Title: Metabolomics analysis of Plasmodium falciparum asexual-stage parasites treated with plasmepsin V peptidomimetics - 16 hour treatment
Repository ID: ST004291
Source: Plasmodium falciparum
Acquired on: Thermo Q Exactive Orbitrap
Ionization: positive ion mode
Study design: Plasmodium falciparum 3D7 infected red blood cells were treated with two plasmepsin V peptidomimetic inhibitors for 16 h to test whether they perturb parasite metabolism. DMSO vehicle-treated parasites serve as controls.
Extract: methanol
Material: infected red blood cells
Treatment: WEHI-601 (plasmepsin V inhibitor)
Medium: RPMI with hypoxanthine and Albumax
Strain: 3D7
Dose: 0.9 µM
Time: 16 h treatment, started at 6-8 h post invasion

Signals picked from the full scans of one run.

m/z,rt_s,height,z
380.874,681,2.1e5,-
88.075,681,6.3e4,-
1052.757,681,6.2e4,-
340.203,681,5.5e4,-
212.174,681,4.3e4,-
212.112,683,1.0e5,-
251.069,683,8.7e4,-
207.124,683,4.5e4,-
831.810,684,7.8e4,-
498.402,684,3.8e4,-
674.837,685,1.1e5,-
705.836,685,9.7e4,-
682.518,685,5.7e4,-
1010.763,685,4.2e4,-
249.205,685,3.8e4,-
286.115,685,3.7e4,-
537.874,686,7.3e4,-
112.087,686,5.8e4,-
127.050,686,5.4e4,-
475.873,686,4.0e4,-
296.918,687,2.8e5,-
402.882,687,1.8e5,-
358.918,687,1.3e5,-
195.122,687,1.2e5,-
340.302,687,8.9e4,-
392.287,687,6.0e4,-
130.966,687,5.7e4,-
393.864,687,4.8e4,-
787.667,687,3.7e4,-
104.070,688,1.5e5,-
252.144,688,1.1e5,-
251.164,688,6.5e4,-
183.065,688,4.2e4,-
453.447,688,3.9e4,-
142.086,688,3.8e4,-
778.827,689,1.1e5,-
486.837,689,7.0e4,-
530.829,689,5.1e4,-
145.097,689,3.5e4,-
380.900,690,2.0e5,-
694.846,690,1.3e5,-
340.314,690,4.2e4,-
387.248,690,3.6e4,-
853.791,691,4.4e4,-
696.398,691,3.8e4,-
526.883,692,2.5e5,-
268.072,692,5.5e4,-
559.855,692,5.4e4,-
230.139,692,4.9e4,-
231.185,692,3.7e4,-
318.899,693,2.7e5,-
548.865,693,1.9e5,-
95.060,693,9.1e4,-
198.158,693,7.3e4,-
198.143,693,7.1e4,-
462.850,693,4.1e4,-
165.054,693,4.0e4,-
658.773,694,6.7e4,-
88.075,694,5.4e4,-
1114.755,694,4.4e4,-
422.127,694,4.3e4,-
212.068,695,9.8e4,-
212.112,695,9.0e4,-
340.203,695,7.0e4,-
592.801,695,6.4e4,-
813.682,695,6.1e4,1
352.117,695,4.8e4,-
95.060,696,8.2e4,-
466.843,696,4.2e4,-
145.047,696,3.3e4,-
220.105,698,1.7e5,-
227.138,698,5.8e4,-
358.892,698,5.4e4,-
462.349,699,6.5e4,-
329.005,699,5.8e4,-
160.133,699,5.4e4,-
327.008,699,5.3e4,-
224.113,700,2.9e5,-
148.039,700,5.4e4,-
212.177,700,4.0e4,-
212.056,701,1.6e5,-
212.128,701,1.4e5,-
340.327,701,7.9e4,-
227.212,701,5.2e4,-
177.091,701,4.4e4,-
213.122,701,4.0e4,-
304.248,702,3.7e4,-
252.928,703,1.4e5,-
202.921,703,3.9e4,-
212.173,703,3.7e4,-
526.372,704,3.7e4,-
168.065,705,6.0e4,-
227.086,706,5.2e4,-
160.181,706,4.5e4,-
312.217,706,3.9e4,-
186.076,707,3.2e5,-
166.050,707,2.8e5,-
230.113,707,7.4e4,-
267.155,707,7.3e4,-
172.116,707,3.8e4,-
106.086,707,3.2e4,-
192.123,708,2.2e5,-
100.112,708,1.0e5,-
144.102,708,6.0e4,-
465.168,709,8.1e4,-
216.123,709,7.9e4,-
462.349,709,6.5e4,-
212.134,710,1.6e5,-
212.061,710,1.3e5,-
340.338,710,1.1e5,-
212.051,710,7.1e4,-
227.217,710,6.8e4,-
453.464,710,6.6e4,-
453.239,710,6.1e4,-
227.138,710,5.3e4,-
185.042,710,3.8e4,-
244.090,710,3.4e4,-
599.401,711,6.2e4,-
362.022,711,5.0e4,-
326.280,711,4.4e4,-
202.921,712,3.4e4,-
212.116,713,1.4e5,-
340.302,713,9.4e4,-
227.114,713,6.3e4,-
212.174,713,4.8e4,-
462.850,713,4.7e4,-
239.127,713,4.6e4,-
424.023,713,3.6e4,-
302.899,715,4.6e4,-
326.080,715,3.9e4,-
372.249,715,3.7e4,-
173.042,716,5.3e4,-
261.119,716,4.5e4,-
213.178,716,4.0e4,-
256.081,716,3.7e4,-
177.091,717,4.1e4,-
187.079,717,3.5e4,-
126.055,718,7.0e4,-
508.846,718,3.8e4,-
585.904,718,3.7e4,-
146.081,719,1.2e5,-
204.142,720,1.7e5,-
144.065,720,5.1e4,-
227.152,720,4.7e4,-
131.118,720,4.0e4,-
280.112,720,3.2e4,-
212.122,722,6.3e4,-
435.979,722,5.2e4,-
88.076,722,4.9e4,-
272.233,722,3.9e4,-
235.137,722,3.3e4,-
280.162,722,3.3e4,-
192.087,723,1.3e5,-
212.055,723,8.3e4,-
308.006,723,6.3e4,-
581.961,723,6.3e4,-
284.222,723,5.9e4,-
342.264,723,5.8e4,-
217.154,723,4.2e4,-
422.127,723,3.6e4,-
215.138,723,3.3e4,-
202.042,724,2.0e5,-
260.053,724,1.7e5,-
152.057,724,6.3e4,-
212.129,724,1.3e5,-
339.176,724,7.2e4,-
479.943,724,6.5e4,-
329.005,724,5.6e4,-
351.996,724,5.5e4,-
246.108,724,4.5e4,-
294.206,724,4.2e4,-
118.101,724,3.9e4,-
227.131,724,3.5e4,-
212.078,725,1.3e5,-
373.977,725,1.2e5,-
733.253,725,1.1e5,1
247.128,725,1.0e5,-
183.026,725,5.2e4,-
158.154,725,4.9e4,-
665.943,725,4.5e4,-
497.980,725,4.1e4,-
329.174,726,6.3e4,-
816.702,726,6.1e4,-
330.015,726,5.6e4,-
656.168,726,3.5e4,-
445.164,726,3.4e4,-
301.111,726,3.3e4,-
268.014,727,1.4e5,-
455.166,727,1.1e5,-
413.970,727,5.5e4,-
162.076,727,4.7e4,-
223.075,727,4.3e4,-
374.237,727,4.2e4,-
167.053,727,3.8e4,-
215.129,727,3.6e4,-
196.081,728,1.4e5,-
242.158,728,1.4e5,-
162.050,728,1.0e5,-
161.044,728,4.9e4,-
373.138,728,4.7e4,-
178.071,729,3.2e5,-
201.037,729,1.1e5,-
130.966,729,7.4e4,-
402.144,729,6.7e4,-
176.092,729,6.7e4,-
201.576,729,6.3e4,-
253.129,729,5.7e4,-
610.864,729,4.4e4,-
340.179,730,9.6e4,-
223.019,730,8.5e4,-
199.060,730,5.7e4,-
118.070,730,5.2e4,-
280.112,731,4.4e4,-
100.112,732,1.0e5,-
357.282,732,7.4e4,-
231.170,732,3.9e4,-
393.310,733,5.2e4,-
302.564,734,5.8e4,-
216.123,735,1.4e5,-
348.773,735,7.2e4,-
217.068,735,4.4e4,-
160.097,736,2.8e5,-
212.087,736,2.4e5,-
337.160,736,1.2e5,-
265.998,736,7.4e4,-
116.077,737,2.9e5,-
300.098,738,1.6e5,-
731.238,738,1.2e5,1
116.104,738,9.7e4,-
246.090,738,9.3e4,-
160.034,738,9.2e4,-
462.349,738,8.4e4,-
456.351,738,7.3e4,-
315.087,738,6.4e4,-
116.040,738,6.3e4,-
281.113,738,6.0e4,-
165.054,738,5.5e4,-
371.962,738,5.3e4,-
212.178,738,5.1e4,-
200.027,739,1.3e5,-
212.061,739,8.2e4,-
147.113,739,8.0e4,-
232.129,739,6.4e4,-
407.165,739,6.3e4,-
342.238,739,6.2e4,-
316.073,739,5.6e4,-
186.124,739,5.6e4,-
231.134,740,1.4e5,-
336.066,740,9.6e4,-
230.247,740,7.6e4,-
222.112,740,7.5e4,-
251.164,740,7.3e4,-
212.174,740,3.9e4,-
340.302,741,1.1e5,-
100.112,741,9.8e4,-
238.092,741,9.4e4,-
453.409,741,7.8e4,-
472.376,741,7.7e4,-
238.071,741,7.2e4,-
340.203,741,6.3e4,-
277.730,741,4.4e4,-
143.081,742,2.5e5,-
116.084,742,1.5e5,-
117.068,742,1.3e5,-
116.037,742,1.1e5,-
154.026,742,6.6e4,-
498.401,742,4.0e4,-
579.944,742,3.9e4,-
332.257,742,3.8e4,-
285.241,744,4.6e4,-
145.097,744,4.5e4,-
250.188,745,5.1e4,-
224.128,746,2.0e5,1
413.287,746,1.5e5,2
230.158,746,1.3e5,-
88.075,746,5.3e4,-
676.207,747,8.4e4,-
296.051,747,8.0e4,-
256.081,747,5.1e4,-
116.052,747,5.1e4,-
158.092,747,4.7e4,-
424.024,747,3.3e4,-
340.041,748,6.4e4,-
166.975,748,5.9e4,-
365.206,748,4.2e4,-
223.096,749,1.8e5,-
218.113,749,1.4e5,-
288.101,749,1.3e5,1
256.059,749,1.3e5,-
486.866,749,4.0e4,-
245.186,750,1.1e5,-
300.204,750,7.6e4,-
150.026,750,5.7e4,-
694.845,750,4.6e4,-
212.033,751,7.1e4,-
387.248,751,4.7e4,-
151.032,751,4.3e4,-
142.086,751,4.1e4,-
227.152,751,3.9e4,-
201.087,752,3.8e4,-
632.846,752,3.4e4,-
159.026,752,3.3e4,-
302.898,752,3.3e4,-
162.929,752,3.3e4,-
180.102,752,3.2e4,-
85.064,753,4.5e4,-
202.921,754,5.4e4,-
277.082,754,4.3e4,-
173.092,755,4.3e4,-
236.112,757,1.1e5,-
167.107,757,3.4e4,-
221.117,757,3.4e4,-
353.990,758,6.1e4,-
251.164,758,5.9e4,-
212.176,758,5.0e4,-
168.069,758,3.9e4,-
257.152,758,1.0e5,-
268.104,758,9.0e4,-
128.070,758,5.2e4,-
196.133,758,4.5e4,-
474.103,759,9.3e4,-
445.164,759,4.7e4,-
170.102,759,4.6e4,-
135.065,759,4.5e4,-
177.055,759,4.0e4,-
272.233,759,4.0e4,-
147.114,759,3.3e4,-
88.076,760,5.4e4,-
192.087,761,2.9e5,-
175.057,761,2.7e5,-
212.061,761,1.5e5,-
332.008,761,1.0e5,-
340.190,761,1.0e5,2
227.138,761,8.1e4,-
162.090,761,7.2e4,-
415.991,761,6.8e4,-
146.098,761,6.2e4,-
453.237,761,5.6e4,-
259.092,761,3.8e4,-
437.973,761,3.3e4,-
153.076,762,1.3e5,-
340.302,762,9.9e4,-
248.112,762,6.7e4,-
177.091,762,4.3e4,-
191.102,763,1.9e5,1
394.009,763,8.3e4,-
342.265,763,7.4e4,-
392.287,763,6.7e4,-
164.117,763,6.1e4,-
182.054,763,6.0e4,-
264.000,763,4.0e4,-
477.991,763,3.8e4,-
363.155,764,1.7e5,1
393.311,764,4.5e4,-
117.054,765,1.7e5,-
225.034,765,1.1e5,-
437.131,765,1.0e5,-
279.120,765,5.2e4,-
222.035,765,4.9e4,-
429.100,766,1.2e5,1
123.044,766,1.1e5,-
147.044,766,7.7e4,-
236.072,766,6.4e4,-
513.082,766,6.2e4,-
428.089,766,5.7e4,-
632.154,766,5.1e4,-
247.016,766,4.9e4,-
212.014,766,4.2e4,-
288.019,766,3.7e4,-
393.168,767,9.1e4,-
119.049,767,7.4e4,-
182.098,768,6.3e4,-
451.082,768,5.0e4,-
193.095,768,4.3e4,-
277.730,768,3.9e4,-
242.019,768,3.7e4,-
797.248,769,6.5e4,-
182.064,769,6.1e4,-
132.065,769,3.8e4,-
453.409,770,7.1e4,-
163.133,770,4.1e4,-
172.116,770,3.9e4,-
526.372,770,3.9e4,-
260.149,771,8.7e4,-
677.210,771,3.2e4,-
212.052,772,6.5e4,-
112.087,772,5.5e4,-
230.042,773,6.2e4,-
386.133,773,5.0e4,-
340.176,773,4.1e4,-
223.634,773,3.6e4,-
227.128,773,3.5e4,-
256.979,774,8.6e4,-
318.129,774,3.6e4,-
596.217,774,3.6e4,-
233.063,774,3.5e4,-
413.790,775,7.1e4,-
181.070,775,5.5e4,-
195.065,775,5.5e4,-
175.119,775,5.3e4,-
